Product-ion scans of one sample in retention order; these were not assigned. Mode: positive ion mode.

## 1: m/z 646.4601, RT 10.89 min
99.0830 170
115.0770 169
117.0917 557
155.0802 144
157.1060 140
175.1337 259
186.1266 246
215.1447 165
232.1169 151
233.1771 212
261.1397 167
331.2094 152
337.1062 999
351.2273 139
351.7317 144
380.2460 369
380.7511 199
389.2519 438
409.2719 372
438.2902 432
447.2947 686
448.2939 181
467.3129 346
467.8113 140
496.3342 342
496.8423 198
505.3396 569
506.3418 224
525.3542 298
525.8552 136
545.3663 167
554.3685 136
563.3760 554
564.3846 177
621.4194 708
622.4240 158

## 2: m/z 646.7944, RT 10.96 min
99.0799 214
117.0919 506
157.1231 194
174.0731 339
175.1325 409
186.1252 345
232.1159 168
249.0623 159
313.2019 449
331.2096 298
337.1073 999
351.2288 283
371.2434 174
380.2457 322
380.7500 249
389.2516 714
409.2688 385
409.7702 211
429.2841 160
438.2903 526
438.7912 303
447.2984 659
448.2991 170
467.3126 426
467.8125 257
496.3353 518
496.8375 224
505.3357 619
506.3409 188
525.3534 273
554.3669 253
563.3789 672
564.3834 202
612.4124 162
621.4224 539
622.4265 162

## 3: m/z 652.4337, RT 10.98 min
174.0732 94
203.0948 42
232.1146 58
247.0491 68
249.0672 42
261.1391 54
307.1041 58
337.1071 999
338.1101 202
365.1516 65
423.1898 60
447.2948 52
481.2325 48
563.3787 55
621.4218 58
622.4233 46
648.1068 48
648.4476 100
648.7805 712
649.1176 767
649.4478 372
649.7853 93

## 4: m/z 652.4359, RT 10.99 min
115.0767 40
117.0918 52
174.0741 45
203.0948 74
209.0337 57
233.1156 53
247.0480 70
249.0634 112
307.1052 57
337.1070 999
338.1095 187
365.1477 65
367.1439 40
447.2991 57
505.3453 47
539.2750 46
563.3797 64
621.4220 45
648.4468 159
648.7817 628
649.1157 745
649.4490 396
649.7893 157
650.1166 49

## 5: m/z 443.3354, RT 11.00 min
179.0701 84
259.0391 50
315.0969 95
333.1077 43
389.1733 135
443.3369 999

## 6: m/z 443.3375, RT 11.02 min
179.0703 131
259.0368 140
315.0998 91
333.1098 80
389.1719 120
441.3250 72
443.3371 999

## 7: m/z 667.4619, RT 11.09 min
81.0332 42
99.0806 36
115.0782 32
117.0932 55
155.0816 56
157.1248 43
174.0719 50
175.1344 75
186.1219 38
197.1119 29
203.0930 29
331.2094 30
380.2458 30
387.2270 29
389.2562 72
409.2693 64
409.7689 30
438.2921 73
447.2948 122
448.2987 41
467.3108 46
467.8151 34
481.2295 30
496.3308 49
503.3210 40
505.3356 53
563.3793 95
621.4211 60
667.4595 999

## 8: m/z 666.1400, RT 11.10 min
99.0821 237
115.0781 490
117.0912 684
137.1076 244
157.1091 278
175.1327 244
232.1133 370
233.1778 518
290.1595 305
313.1953 410
331.2075 367
351.2291 305
371.2391 389
380.2477 345
380.7474 349
389.2531 549
408.2705 262
409.2737 999
409.7731 444
429.2853 280
438.2905 561
438.7952 579
447.2934 943
448.2863 265
467.3120 651
467.8188 469
496.3378 589
505.3397 632
506.3393 271
525.3540 484
554.3652 284
563.3766 903
583.3961 318
612.4114 262
621.4243 774
663.4734 669

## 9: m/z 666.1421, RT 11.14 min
99.0813 289
115.0749 248
117.0918 572
157.1040 459
175.1347 556
186.1264 480
215.1465 273
232.1122 238
233.1736 311
244.1699 244
313.1987 456
331.2118 380
351.2298 358
371.2415 458
380.2487 392
380.7516 200
389.2507 741
409.2710 606
429.2851 217
438.2889 999
438.7928 251
447.3003 993
448.2986 266
467.3083 493
467.8108 431
496.3339 274
505.3346 720
506.3355 255
525.3505 343
563.3778 581
564.3798 295
621.4201 585
622.4288 428
663.4716 217

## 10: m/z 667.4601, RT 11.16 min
117.0917 59
155.0776 18
157.1064 24
157.1220 19
175.1346 37
186.1240 31
233.1759 21
244.1680 23
313.2032 16
331.2105 19
342.2213 17
351.2292 27
371.2413 28
380.2471 42
380.7548 17
389.2528 63
409.2693 54
409.7701 27
429.2857 22
438.2919 75
438.7907 30
447.2942 66
467.3123 55
467.8205 18
496.3341 38
496.8322 23
505.3394 51
506.3400 19
525.3572 26
554.8760 21
563.3793 55
621.4217 71
622.4246 18
667.4584 999

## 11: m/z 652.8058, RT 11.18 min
99.0836 44
108.0872 108
117.0913 78
157.1236 53
175.1343 95
233.1751 47
337.1069 999
338.1075 145
389.2491 52
447.2945 82
505.3342 60

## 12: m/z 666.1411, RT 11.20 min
99.0807 309
117.0915 579
157.1076 286
175.1339 448
186.1257 378
215.1445 201
233.1749 292
313.2009 245
331.2117 267
351.2316 289
371.2411 320
380.2487 573
389.2518 941
409.2693 638
409.7751 231
438.2898 579
438.7939 336
447.2957 999
448.2978 225
467.3152 554
467.8135 458
487.3276 178
496.3319 524
496.8349 305
505.3391 751
506.3378 205
525.3535 288
525.8538 300
554.3843 225
554.8768 179
561.3702 193
563.3789 648
564.3826 166
621.4222 896
622.4184 330

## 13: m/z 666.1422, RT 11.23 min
115.0763 182
117.0914 674
157.1064 250
157.1219 246
175.1353 414
186.1260 353
233.1747 307
313.2004 283
331.2089 290
351.2277 294
351.7311 184
371.2437 325
380.2509 501
380.7533 228
389.2531 718
409.2705 627
409.7715 275
429.2861 278
438.2909 583
438.7917 326
447.2954 999
448.3019 176
467.3105 573
467.8130 365
487.3274 217
496.3315 396
496.8321 298
505.3349 799
506.3414 232
525.3578 199
525.8605 212
554.3778 202
563.3795 549
564.3848 250
621.4234 669
622.4257 293

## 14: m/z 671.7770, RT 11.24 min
203.0937 71
209.0345 46
232.1154 46
249.0585 41
309.1056 40
365.1429 44
367.1464 57
423.1880 52
539.2789 47
563.3799 57
621.4265 49
655.3575 46
667.7925 142
668.1287 999
668.4017 45
668.4621 852
668.7988 304
669.1285 103
669.4625 47

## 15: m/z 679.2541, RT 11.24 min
337.1064 534
338.1109 97
365.1378 999
366.1425 263

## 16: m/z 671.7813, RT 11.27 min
117.0925 43
174.0724 50
232.1164 71
249.0629 98
261.1380 92
307.1057 68
365.1502 48
389.2504 51
447.2953 52
505.3333 42
563.3743 96
597.3224 51
621.4241 69
622.4318 49
667.7885 188
668.1270 999
668.4621 899
668.7971 502
669.1302 161

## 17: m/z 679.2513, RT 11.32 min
337.1065 386
338.1091 110
365.1378 999
366.1428 232
677.4641 40

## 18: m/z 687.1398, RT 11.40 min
81.0323 20
99.0825 39
117.0937 60
157.1042 22
157.1251 29
175.1349 36
244.1664 19
273.1868 19
313.2025 20
322.2057 29
331.2068 20
351.2267 33
371.2417 25
380.2517 58
380.7563 24
389.2537 33
390.2545 20
409.2693 82
409.7712 42
429.2913 23
438.2901 65
438.7961 39
447.3002 66
448.2985 27
467.3134 45
467.8088 21
496.3342 61
496.8385 32
505.3351 68
554.3740 21
555.3863 26
563.3844 46
564.3816 24
621.4221 39
679.4606 46
687.1414 999

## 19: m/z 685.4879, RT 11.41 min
99.0807 214
108.0861 250
115.0771 257
117.0920 856
157.1054 255
157.1245 430
174.0745 210
175.1341 537
186.1238 353
233.1745 370
313.1989 406
351.2278 387
380.2467 449
389.2491 680
409.2723 496
409.7757 319
438.2901 988
438.7960 460
447.2931 999
467.3096 715
496.3352 819
496.8370 319
503.3273 229
505.3363 567
506.3358 216
525.3582 274
525.8575 218
554.3730 443
563.3776 500
564.3964 300
621.4158 635
622.4128 250
679.4650 864

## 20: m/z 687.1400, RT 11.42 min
115.0755 36
117.0905 34
157.1051 22
175.1326 36
186.1266 30
273.1939 21
290.1542 18
313.1992 26
331.2119 19
351.2268 33
371.2402 19
380.2505 40
387.2382 21
389.2508 57
409.2669 82
409.7708 24
429.2824 22
438.2893 75
438.7953 20
447.2937 72
467.3118 70
467.8172 19
495.3277 23
496.3394 24
496.8339 22
505.3324 62
525.3519 35
554.3649 36
563.3824 48
564.3797 18
621.4175 39
622.4216 24
679.4588 71
680.4707 28
687.1406 999

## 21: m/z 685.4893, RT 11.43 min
99.0820 253
117.0929 495
175.1346 468
186.1254 606
215.1500 312
232.1136 278
233.1759 292
273.1891 319
313.1974 215
331.2108 348
342.2277 232
351.2230 253
380.2482 519
380.7487 411
389.2528 784
409.2684 681
409.7679 280
438.2891 999
438.7935 620
447.3025 683
467.3092 852
467.8161 265
468.3140 213
496.3340 671
505.3345 579
525.3593 290
525.8487 307
554.3800 234
554.8783 312
563.3746 869
564.3830 254
621.4207 709
622.4266 215
679.4575 774
680.4653 321

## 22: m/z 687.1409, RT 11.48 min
117.0916 57
157.1057 26
157.1234 21
175.1323 33
186.1246 25
313.2015 27
331.2127 16
342.2199 24
351.2269 26
371.2437 21
380.2465 59
380.7508 26
389.2516 36
409.2692 55
409.7702 32
429.2884 21
438.2890 50
438.7928 27
447.2949 61
448.2978 15
467.3102 57
467.8109 21
496.3330 39
496.8324 34
505.3338 55
506.3390 22
525.3547 35
525.8503 20
554.3752 18
563.3754 54
564.3831 16
621.4182 56
622.4268 17
679.4637 55
680.4673 27
687.1407 999

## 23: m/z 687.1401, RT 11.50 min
99.0809 22
117.0910 51
157.1032 18
157.1219 18
175.1354 22
186.1248 25
215.1461 18
233.1775 18
313.1997 24
331.2120 25
351.2256 26
371.2433 19
380.2482 43
380.7517 18
389.2522 73
409.2685 44
409.7692 31
438.2912 61
438.7938 21
447.2947 52
448.2994 21
467.3104 37
467.8108 34
496.3324 49
505.3347 51
506.3423 18
525.3489 34
525.8557 19
554.3787 23
563.3771 48
564.3810 18
621.4213 47
622.4260 19
679.4625 59
680.4700 30
687.1401 999

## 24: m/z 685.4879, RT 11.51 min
117.0905 519
157.1039 281
157.1224 293
175.1330 439
186.1241 272
215.1465 179
233.1769 202
313.2021 227
331.2131 229
351.2249 264
371.2428 294
380.2468 628
380.7453 193
389.2543 549
409.2682 574
409.7706 283
438.2905 866
438.7902 387
447.2953 999
448.2950 218
466.3062 174
467.3109 679
467.8119 470
496.3346 468
496.8381 255
505.3376 709
506.3360 177
525.3563 384
525.8593 192
554.3800 249
563.3769 577
564.3775 180
583.3957 176
621.4163 662
679.4602 726
680.4661 193

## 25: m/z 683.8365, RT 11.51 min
117.0917 555
157.1051 432
175.1337 522
186.1263 429
215.1467 248
233.1744 245
244.1680 232
313.2021 467
331.2101 319
351.2307 365
365.1364 398
366.1394 443
371.2375 211
380.2462 693
389.2535 648
409.2699 629
409.7707 423
438.2906 824
438.7950 507
439.2901 213
445.2814 229
447.2943 999
448.2950 383
466.3083 207
467.3145 699
467.8150 386
496.3340 545
496.8345 403
505.3365 891
525.3559 560
554.3707 294
554.8744 217
563.3762 752
621.4199 892
679.4640 847
680.4671 340

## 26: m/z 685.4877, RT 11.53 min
99.0814 311
117.0916 641
157.1073 191
157.1230 296
175.1346 340
186.1258 446
233.1762 304
273.1875 246
313.1978 276
331.2102 298
342.2213 316
351.2263 309
371.2454 292
380.2445 430
380.7492 193
389.2519 681
409.2680 844
438.2900 757
438.7910 388
447.2950 999
467.3086 439
467.8119 381
496.3301 353
496.8345 317
505.3365 620
506.3404 203
525.3572 418
525.8580 409
554.3690 296
563.3734 462
564.3812 203
583.3972 258
621.4188 662
622.4171 282
679.4620 816
680.4673 352

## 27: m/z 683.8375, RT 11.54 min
117.0915 659
157.1063 243
175.1337 499
186.1263 584
233.1751 213
313.1986 390
331.2074 262
342.2225 216
351.2254 260
351.7275 216
365.1378 418
366.1392 290
371.2388 286
380.2490 593
380.7506 308
389.2518 725
409.2679 675
409.7681 428
429.2872 208
438.2928 695
438.7932 411
447.2935 999
448.3018 301
467.3141 814
467.8109 378
468.3128 216
496.3331 633
496.8351 514
505.3372 838
525.3497 523
554.3720 333
563.3750 423
621.4200 837
622.4206 294
679.4609 883
680.4655 254

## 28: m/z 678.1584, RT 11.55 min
81.0318 42
117.0929 139
157.1218 48
175.1348 81
186.1255 65
233.1757 50
313.1967 45
331.2106 40
337.1072 514
338.1100 111
342.2178 46
351.2291 63
365.1376 999
366.1404 215
371.2512 43
380.2472 113
380.7517 65
389.2523 133
409.2675 145
409.7708 45
429.2799 40
438.2868 164
438.7924 92
447.2956 139
467.3139 111
467.8153 44
496.3445 45
496.8321 40
505.3360 124
506.3330 47
525.3566 74
554.3725 51
563.3766 53
583.3979 42
621.4219 54
622.4234 41

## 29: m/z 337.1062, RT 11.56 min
335.1888 142
337.1071 999

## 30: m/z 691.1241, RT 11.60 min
365.1507 44
687.1378 139
687.4737 999
687.8099 765
688.1425 403
688.4756 107

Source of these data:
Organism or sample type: Homo sapiens
Mass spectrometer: maXis
Preparation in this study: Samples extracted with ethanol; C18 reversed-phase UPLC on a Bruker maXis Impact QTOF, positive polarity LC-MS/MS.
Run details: clinical group: healthy late preterm infant; material: oral cavity swab; method: C18 RP-UPLC maXis Impact positive mode
